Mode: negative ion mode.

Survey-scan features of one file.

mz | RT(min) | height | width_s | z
1004.574 | 16.07 | 2.7e1 | 10 | -
527.446 | 16.07 | 2.5e1 | 6 | -
1038.558 | 16.07 | 1.8e1 | 3 | -
174.826 | 16.07 | 1.7e1 | 5 | -
496.340 | 16.07 | 1.6e1 | 3 | -
158.847 | 16.07 | 1.6e1 | 3 | -
777.393 | 16.07 | 1.2e1 | 5 | -
221.843 | 16.08 | 6.6e1 | 6 | -
424.378 | 16.08 | 6.3e1 | 4 | -
794.611 | 16.08 | 3.7e1 | 15 | -
199.853 | 16.08 | 3.6e1 | 21 | -
234.816 | 16.08 | 3.1e1 | 5 | -
890.691 | 16.08 | 2.9e1 | 5 | -
805.601 | 16.08 | 2.4e1 | 11 | -
127.875 | 16.08 | 1.9e1 | 4 | -
221.839 | 16.08 | 5.4e1 | 8 | -
424.373 | 16.08 | 5.2e1 | 6 | -
933.668 | 16.08 | 4.6e1 | 4 | -
101.930 | 16.08 | 2.8e1 | 5 | -
774.415 | 16.08 | 1.9e1 | 4 | -
200.857 | 16.09 | 5.8e1 | 26 | -
1064.514 | 16.09 | 5.4e1 | 15 | -
1042.570 | 16.09 | 5.1e1 | 3 | -
930.671 | 16.09 | 4.8e1 | 11 | -
134.865 | 16.09 | 4.2e1 | 8 | -
1001.568 | 16.09 | 4.0e1 | 3 | -
1063.522 | 16.09 | 3.7e1 | 11 | -
1031.549 | 16.09 | 3.6e1 | 4 | -
125.898 | 16.09 | 2.4e1 | 7 | -
155.866 | 16.09 | 2.0e1 | 6 | -
860.641 | 16.09 | 1.7e1 | 6 | -
793.611 | 16.10 | 5.4e1 | 23 | -
670.498 | 16.10 | 3.9e1 | 9 | -
925.650 | 16.10 | 3.6e1 | 5 | -
831.623 | 16.11 | 5.9e1 | 21 | -
959.613 | 16.11 | 3.9e1 | 9 | -
144.922 | 16.11 | 3.9e1 | 30 | -
833.642 | 16.11 | 2.0e1 | 5 | -
942.635 | 16.11 | 1.7e1 | 5 | -
968.635 | 16.11 | 1.7e1 | 5 | -
914.657 | 16.12 | 2.5e1 | 3 | -
203.834 | 16.12 | 1.4e1 | 6 | -
699.514 | 16.13 | 5.8e1 | 4 | -
1041.560 | 16.13 | 4.4e1 | 10 | -
705.494 | 16.13 | 2.8e1 | 6 | -
321.221 | 16.13 | 2.1e1 | 6 | -
1039.537 | 16.13 | 1.8e1 | 5 | -
933.650 | 16.13 | 4.7e1 | 4 | -
935.670 | 16.13 | 2.7e1 | 5 | -
1066.503 | 16.13 | 2.4e1 | 5 | -
765.609 | 16.13 | 1.9e1 | 6 | -
905.680 | 16.14 | 6.6e1 | 8 | -
931.664 | 16.14 | 6.0e1 | 11 | -
932.687 | 16.14 | 3.6e1 | 6 | -
711.514 | 16.14 | 3.1e1 | 5 | -
101.932 | 16.14 | 3.1e1 | 35 | -
543.438 | 16.14 | 2.8e1 | 6 | -
976.577 | 16.14 | 2.3e1 | 5 | -
913.668 | 16.15 | 4.3e1 | 11 | -
495.334 | 16.15 | 3.9e1 | 6 | -
919.685 | 16.15 | 3.4e1 | 6 | -
293.176 | 16.15 | 3.1e1 | 6 | -
141.867 | 16.15 | 2.0e1 | 7 | -
925.199 | 16.15 | 1.9e1 | 5 | -
712.552 | 16.15 | 1.7e1 | 4 | -
909.656 | 16.15 | 1.6e1 | 3 | -
241.794 | 16.15 | 1.5e1 | 4 | -
697.502 | 16.16 | 6.9e1 | 8 | -
1014.542 | 16.16 | 3.8e1 | 6 | -
701.508 | 16.16 | 3.0e1 | 4 | -
479.324 | 16.16 | 2.5e1 | 6 | -
937.643 | 16.16 | 2.5e1 | 4 | -
1001.582 | 16.17 | 5.1e1 | 6 | -
934.680 | 16.17 | 3.2e1 | 7 | -
996.593 | 16.17 | 3.0e1 | 6 | -
980.677 | 16.17 | 1.8e1 | 3 | -
844.357 | 16.18 | 3.7e1 | 7 | -
812.372 | 16.18 | 3.4e1 | 12 | -
1008.720 | 16.18 | 2.8e1 | 14 | -
984.597 | 16.18 | 2.1e1 | 5 | -
1019.620 | 16.18 | 2.1e1 | 4 | -
482.329 | 16.19 | 5.0e1 | 6 | 1
1062.519 | 16.19 | 5.0e1 | 6 | -
1040.558 | 16.19 | 3.8e1 | 18 | -
719.534 | 16.19 | 2.3e1 | 7 | -
1069.550 | 16.19 | 2.2e1 | 5 | -
249.150 | 16.19 | 1.7e1 | 7 | -
669.510 | 16.19 | 6.1e1 | 5 | -
1064.498 | 16.19 | 4.2e1 | 6 | -
494.102 | 16.19 | 3.9e1 | 14 | -
134.861 | 16.19 | 3.8e1 | 4 | -
153.873 | 16.19 | 2.5e1 | 6 | -
848.336 | 16.19 | 2.5e1 | 7 | -
782.617 | 16.19 | 2.0e1 | 3 | -
925.245 | 16.19 | 1.4e1 | 5 | -
588.431 | 16.19 | 1.4e1 | 4 | -
924.657 | 16.20 | 5.4e1 | 16 | -
1013.565 | 16.20 | 3.7e1 | 10 | -
993.581 | 16.20 | 3.6e1 | 5 | -
846.338 | 16.20 | 3.6e1 | 5 | -
954.595 | 16.20 | 3.5e1 | 9 | -
466.336 | 16.20 | 3.4e1 | 7 | -
1043.568 | 16.20 | 3.3e1 | 12 | -
727.518 | 16.20 | 2.8e1 | 5 | -
1057.548 | 16.20 | 1.7e1 | 4 | -
437.332 | 16.22 | 3.6e1 | 4 | -
1003.568 | 16.22 | 3.3e1 | 6 | -
201.846 | 16.22 | 3.2e1 | 4 | -
935.695 | 16.22 | 2.7e1 | 4 | -
817.602 | 16.22 | 2.1e1 | 4 | -
496.308 | 16.22 | 1.5e1 | 6 | -
125.873 | 16.22 | 1.2e1 | 4 | -
1040.546 | 16.23 | 4.3e1 | 3 | -
715.493 | 16.23 | 3.6e1 | 8 | -
701.496 | 16.23 | 3.5e1 | 2 | -
977.602 | 16.23 | 3.4e1 | 12 | -
681.518 | 16.23 | 3.2e1 | 4 | -
883.640 | 16.23 | 2.6e1 | 3 | -
277.142 | 16.23 | 1.6e1 | 6 | -
509.337 | 16.24 | 5.5e1 | 11 | 1
686.502 | 16.24 | 4.5e1 | 15 | -
123.901 | 16.24 | 3.0e1 | 13 | -
859.627 | 16.24 | 4.0e1 | 9 | -
1065.515 | 16.24 | 4.0e1 | 5 | -
832.618 | 16.24 | 3.3e1 | 6 | -
938.669 | 16.24 | 1.8e1 | 7 | -
172.832 | 16.24 | 1.8e1 | 4 | -
118.900 | 16.24 | 1.3e1 | 3 | -
931.672 | 16.25 | 5.5e1 | 4 | -
1001.563 | 16.25 | 4.1e1 | 5 | -
768.624 | 16.25 | 3.7e1 | 5 | -
999.557 | 16.25 | 3.6e1 | 6 | -
934.657 | 16.25 | 3.4e1 | 4 | -
1032.558 | 16.25 | 1.9e1 | 4 | -
909.661 | 16.25 | 1.7e1 | 4 | -
125.929 | 16.25 | 1.5e1 | 5 | -
670.516 | 16.26 | 4.5e1 | 4 | -
117.927 | 16.26 | 4.0e1 | 5 | -
925.634 | 16.26 | 2.9e1 | 5 | -
947.659 | 16.26 | 2.3e1 | 4 | -
223.798 | 16.26 | 2.3e1 | 3 | -
221.844 | 16.27 | 5.2e1 | 9 | -
1041.565 | 16.27 | 4.4e1 | 3 | -
1062.531 | 16.27 | 4.0e1 | 6 | -
890.684 | 16.27 | 3.8e1 | 9 | -
101.929 | 16.27 | 3.5e1 | 6 | -
996.600 | 16.27 | 3.0e1 | 4 | -
976.565 | 16.27 | 3.0e1 | 3 | -
667.502 | 16.27 | 2.9e1 | 4 | -
349.247 | 16.27 | 2.8e1 | 4 | -
136.861 | 16.27 | 2.6e1 | 7 | -
1079.540 | 16.27 | 1.1e1 | 4 | -
136.891 | 16.28 | 6.9e1 | 13 | -
485.287 | 16.28 | 5.4e1 | 12 | -
492.114 | 16.28 | 3.5e1 | 7 | -
701.520 | 16.28 | 3.0e1 | 7 | -
937.647 | 16.28 | 2.9e1 | 5 | -
847.347 | 16.28 | 2.1e1 | 5 | 1
796.620 | 16.28 | 2.0e1 | 5 | -
831.611 | 16.29 | 5.6e1 | 5 | -
698.497 | 16.29 | 3.8e1 | 3 | -
293.178 | 16.29 | 2.5e1 | 3 | -
741.464 | 16.29 | 2.3e1 | 6 | -
898.630 | 16.29 | 1.9e1 | 7 | -
339.197 | 16.29 | 1.8e1 | 7 | -
1057.578 | 16.29 | 1.5e1 | 6 | -
158.844 | 16.29 | 1.5e1 | 3 | -
1065.499 | 16.30 | 2.6e1 | 3 | -
1025.561 | 16.30 | 2.1e1 | 7 | -
1015.591 | 16.30 | 1.9e1 | 5 | -
1042.550 | 16.30 | 4.9e1 | 10 | -
463.331 | 16.30 | 1.6e1 | 3 | -
453.334 | 16.31 | 6.0e1 | 6 | -
113.926 | 16.31 | 3.6e1 | 30 | -
713.180 | 16.31 | 2.5e1 | 3 | -
946.702 | 16.31 | 1.9e1 | 6 | -
821.573 | 16.31 | 1.8e1 | 8 | -
1024.564 | 16.32 | 3.2e1 | 5 | -
497.365 | 16.32 | 2.4e1 | 4 | -
947.674 | 16.32 | 2.2e1 | 5 | -
657.414 | 16.32 | 2.0e1 | 4 | -
723.554 | 16.32 | 2.0e1 | 3 | -
1020.603 | 16.32 | 1.9e1 | 4 | -
1002.568 | 16.33 | 3.2e1 | 5 | -
641.433 | 16.33 | 2.9e1 | 5 | -
656.505 | 16.33 | 2.9e1 | 4 | -
482.338 | 16.34 | 5.3e1 | 4 | -
944.688 | 16.34 | 4.5e1 | 4 | -
934.671 | 16.34 | 4.3e1 | 4 | -
857.655 | 16.34 | 2.6e1 | 5 | -
955.585 | 16.34 | 2.4e1 | 5 | -
877.662 | 16.34 | 2.3e1 | 6 | -
164.836 | 16.35 | 6.8e1 | 33 | -
1007.681 | 16.35 | 5.7e1 | 6 | -
496.348 | 16.35 | 4.8e1 | 4 | -
876.684 | 16.35 | 4.7e1 | 7 | -
998.561 | 16.35 | 4.2e1 | 4 | -
628.448 | 16.35 | 3.1e1 | 7 | -
995.573 | 16.35 | 2.3e1 | 6 | -
225.793 | 16.35 | 2.0e1 | 4 | -
782.637 | 16.35 | 1.9e1 | 4 | -
844.340 | 16.35 | 1.8e1 | 3 | -
943.666 | 16.35 | 5.3e1 | 7 | -
797.575 | 16.35 | 2.3e1 | 4 | -
608.189 | 16.35 | 1.6e1 | 4 | -
933.662 | 16.36 | 6.4e1 | 18 | -
810.378 | 16.36 | 4.1e1 | 4 | -
939.643 | 16.36 | 3.1e1 | 3 | -
1009.667 | 16.36 | 2.5e1 | 3 | -
143.868 | 16.36 | 1.4e1 | 8 | -
1041.547 | 16.37 | 5.8e1 | 6 | -
468.320 | 16.37 | 4.0e1 | 7 | -
144.923 | 16.37 | 3.5e1 | 16 | -
963.594 | 16.37 | 3.2e1 | 10 | -
988.577 | 16.37 | 2.0e1 | 4 | -
118.899 | 16.37 | 1.3e1 | 5 | -
132.870 | 16.38 | 5.8e1 | 15 | -
699.508 | 16.38 | 5.6e1 | 9 | -
1043.550 | 16.38 | 3.6e1 | 4 | -
170.835 | 16.38 | 2.4e1 | 4 | -
125.929 | 16.38 | 1.5e1 | 7 | -
1042.566 | 16.39 | 5.9e1 | 5 | -
990.560 | 16.39 | 5.3e1 | 10 | 1
924.671 | 16.39 | 4.7e1 | 5 | -
934.655 | 16.39 | 3.7e1 | 4 | -
935.672 | 16.39 | 3.3e1 | 5 | 1
911.641 | 16.39 | 2.7e1 | 6 | -
466.335 | 16.39 | 2.7e1 | 5 | -
820.561 | 16.39 | 2.0e1 | 3 | -
699.494 | 16.40 | 5.9e1 | 5 | -
1008.711 | 16.40 | 3.9e1 | 4 | -
101.932 | 16.40 | 2.9e1 | 13 | -
861.615 | 16.40 | 2.7e1 | 3 | -
527.438 | 16.40 | 2.5e1 | 10 | -
407.266 | 16.40 | 2.1e1 | 6 | -
713.176 | 16.40 | 2.1e1 | 4 | -
510.353 | 16.40 | 2.0e1 | 4 | -
948.665 | 16.40 | 1.7e1 | 5 | -
203.835 | 16.40 | 1.6e1 | 5 | -
919.675 | 16.41 | 5.4e1 | 12 | -
965.581 | 16.41 | 1.9e1 | 6 | -
1066.507 | 16.41 | 1.9e1 | 5 | -
123.902 | 16.41 | 3.9e1 | 33 | -
437.329 | 16.42 | 5.0e1 | 10 | -
890.685 | 16.42 | 4.5e1 | 6 | -
681.501 | 16.42 | 4.3e1 | 7 | -
1030.529 | 16.42 | 4.2e1 | 3 | -
1004.584 | 16.42 | 3.5e1 | 6 | -
136.863 | 16.42 | 3.2e1 | 8 | -
877.656 | 16.42 | 3.1e1 | 6 | -
113.925 | 16.42 | 3.1e1 | 17 | -
976.605 | 16.42 | 2.8e1 | 4 | -
1013.566 | 16.42 | 2.6e1 | 5 | -
1044.532 | 16.42 | 2.0e1 | 6 | -
920.645 | 16.42 | 1.8e1 | 6 | -
949.634 | 16.42 | 1.6e1 | 3 | -
1076.529 | 16.42 | 1.6e1 | 4 | -
919.694 | 16.43 | 6.0e1 | 14 | -
325.181 | 16.43 | 4.8e1 | 8 | -
468.337 | 16.43 | 3.9e1 | 4 | -
453.329 | 16.43 | 3.5e1 | 6 | -
225.799 | 16.43 | 2.7e1 | 4 | -
483.319 | 16.43 | 1.9e1 | 3 | -
876.687 | 16.44 | 5.4e1 | 4 | -
715.495 | 16.44 | 3.5e1 | 13 | -
925.243 | 16.44 | 2.2e1 | 4 | -
962.559 | 16.44 | 2.0e1 | 8 | -
943.676 | 16.45 | 6.4e1 | 7 | -
492.109 | 16.45 | 3.5e1 | 6 | -
883.659 | 16.45 | 3.0e1 | 3 | -
957.687 | 16.45 | 2.7e1 | 5 | -
947.660 | 16.45 | 2.7e1 | 3 | -
466.342 | 16.46 | 4.4e1 | 8 | -
293.181 | 16.46 | 3.1e1 | 11 | -
991.714 | 16.46 | 1.4e1 | 5 | -
913.664 | 16.46 | 6.8e1 | 12 | 1
846.624 | 16.46 | 6.6e1 | 9 | -
1042.561 | 16.46 | 5.9e1 | 3 | -
153.870 | 16.46 | 3.1e1 | 18 | -
249.153 | 16.46 | 2.4e1 | 4 | -
818.582 | 16.46 | 2.0e1 | 4 | -
568.425 | 16.47 | 1.7e1 | 5 | -
1021.725 | 16.48 | 6.6e1 | 5 | -
831.605 | 16.48 | 5.3e1 | 12 | -
935.659 | 16.48 | 3.3e1 | 4 | -
951.637 | 16.48 | 2.8e1 | 6 | -
782.617 | 16.48 | 2.1e1 | 5 | -
1027.548 | 16.49 | 6.3e1 | 4 | -
714.485 | 16.49 | 5.9e1 | 6 | -
164.837 | 16.49 | 5.9e1 | 14 | -
953.652 | 16.49 | 3.9e1 | 7 | -
990.565 | 16.49 | 3.6e1 | 5 | -
939.657 | 16.49 | 3.4e1 | 5 | -
803.563 | 16.49 | 3.0e1 | 5 | -
797.612 | 16.49 | 2.4e1 | 5 | -
927.666 | 16.49 | 2.1e1 | 7 | -
972.646 | 16.49 | 2.1e1 | 6 | -
960.655 | 16.49 | 2.0e1 | 4 | -
321.218 | 16.49 | 1.7e1 | 5 | -
898.678 | 16.49 | 1.4e1 | 3 | -
890.678 | 16.50 | 5.9e1 | 6 | -
795.603 | 16.50 | 3.6e1 | 6 | 1
494.102 | 16.50 | 2.9e1 | 3 | -
897.648 | 16.50 | 2.9e1 | 7 | -
135.895 | 16.50 | 2.4e1 | 4 | -
858.623 | 16.50 | 2.3e1 | 7 | -
829.584 | 16.50 | 1.6e1 | 4 | -
1007.714 | 16.51 | 5.8e1 | 11 | -
1029.542 | 16.51 | 5.4e1 | 3 | -
437.345 | 16.51 | 4.5e1 | 9 | -
947.688 | 16.51 | 3.2e1 | 6 | -
701.486 | 16.51 | 2.3e1 | 5 | -
988.606 | 16.51 | 2.0e1 | 4 | -
975.582 | 16.51 | 1.6e1 | 3 | -
880.630 | 16.51 | 1.1e1 | 4 | -
263.162 | 16.52 | 7.1e1 | 3 | -
1040.549 | 16.52 | 5.5e1 | 9 | 1
614.462 | 16.52 | 5.1e1 | 6 | -
924.649 | 16.52 | 4.1e1 | 2 | -
832.618 | 16.52 | 3.7e1 | 17 | -
1023.733 | 16.52 | 3.1e1 | 4 | -
1009.726 | 16.52 | 2.7e1 | 5 | -
729.502 | 16.52 | 2.2e1 | 4 | -
407.269 | 16.52 | 1.9e1 | 5 | -
766.600 | 16.52 | 1.9e1 | 5 | -
937.659 | 16.52 | 5.2e1 | 7 | -
921.640 | 16.52 | 4.9e1 | 10 | 1
1030.562 | 16.52 | 3.2e1 | 6 | -
120.997 | 16.52 | 2.5e1 | 4 | -
806.601 | 16.52 | 2.2e1 | 3 | -
525.358 | 16.53 | 3.8e1 | 4 | -
907.651 | 16.53 | 3.4e1 | 4 | -
794.618 | 16.53 | 3.3e1 | 10 | -
820.608 | 16.53 | 1.9e1 | 6 | -
699.496 | 16.54 | 5.8e1 | 5 | -
793.597 | 16.54 | 4.0e1 | 5 | -
920.674 | 16.54 | 3.3e1 | 4 | -
141.868 | 16.54 | 1.6e1 | 6 | -
909.630 | 16.55 | 4.2e1 | 6 | -
406.273 | 16.55 | 3.7e1 | 7 | -
657.480 | 16.55 | 2.4e1 | 6 | -
768.630 | 16.56 | 5.1e1 | 6 | -
681.520 | 16.56 | 4.8e1 | 9 | -
819.618 | 16.56 | 3.0e1 | 5 | -
178.843 | 16.56 | 2.3e1 | 7 | -
483.321 | 16.56 | 2.3e1 | 4 | -
172.830 | 16.56 | 1.8e1 | 5 | -
277.155 | 16.56 | 1.8e1 | 3 | -
698.507 | 16.57 | 5.6e1 | 8 | -
627.438 | 16.57 | 4.7e1 | 8 | -
944.690 | 16.57 | 4.2e1 | 7 | -
1029.527 | 16.57 | 3.2e1 | 3 | -
719.556 | 16.57 | 3.2e1 | 4 | -
991.573 | 16.57 | 2.2e1 | 2 | -
848.639 | 16.57 | 1.7e1 | 7 | -
781.619 | 16.57 | 3.8e1 | 5 | -
946.685 | 16.57 | 3.3e1 | 6 | -
170.835 | 16.57 | 2.1e1 | 4 | -
395.266 | 16.57 | 2.0e1 | 3 | -
933.658 | 16.58 | 5.3e1 | 5 | -
937.676 | 16.58 | 4.9e1 | 4 | -
700.510 | 16.58 | 4.2e1 | 5 | -
925.672 | 16.58 | 3.1e1 | 3 | -
1044.581 | 16.58 | 2.3e1 | 3 | -
822.610 | 16.58 | 1.6e1 | 5 | -
468.346 | 16.59 | 7.0e1 | 5 | -
817.602 | 16.59 | 5.6e1 | 4 | -
883.650 | 16.59 | 3.7e1 | 9 | -
101.935 | 16.59 | 2.3e1 | 5 | -
482.330 | 16.60 | 3.7e1 | 4 | -
101.931 | 16.60 | 3.1e1 | 17 | -
1015.567 | 16.60 | 2.6e1 | 6 | -
965.612 | 16.60 | 2.4e1 | 3 | -
890.678 | 16.61 | 6.2e1 | 3 | -
944.677 | 16.61 | 4.6e1 | 5 | -
1027.542 | 16.61 | 3.3e1 | 7 | -
325.186 | 16.61 | 3.2e1 | 6 | -
941.665 | 16.61 | 2.6e1 | 5 | -
954.655 | 16.61 | 2.2e1 | 4 | -
1024.727 | 16.61 | 1.5e1 | 2 | -
219.848 | 16.62 | 5.2e1 | 8 | -
795.599 | 16.62 | 4.6e1 | 4 | -
832.634 | 16.62 | 3.7e1 | 6 | -
761.635 | 16.62 | 2.2e1 | 3 | -
1035.692 | 16.63 | 4.4e1 | 6 | -
935.660 | 16.63 | 3.5e1 | 4 | -
769.617 | 16.63 | 3.2e1 | 7 | -
829.606 | 16.63 | 3.1e1 | 4 | -
1028.541 | 16.64 | 4.1e1 | 5 | -
701.518 | 16.64 | 3.8e1 | 7 | -
994.692 | 16.64 | 3.1e1 | 3 | -
729.504 | 16.64 | 2.3e1 | 6 | -
925.270 | 16.64 | 1.9e1 | 5 | -
892.665 | 16.64 | 1.8e1 | 6 | -
773.559 | 16.65 | 4.7e1 | 7 | -
927.665 | 16.65 | 3.7e1 | 5 | -
705.563 | 16.65 | 3.4e1 | 6 | -
144.924 | 16.65 | 3.3e1 | 15 | -
977.666 | 16.65 | 2.8e1 | 5 | -
968.656 | 16.65 | 1.9e1 | 4 | -
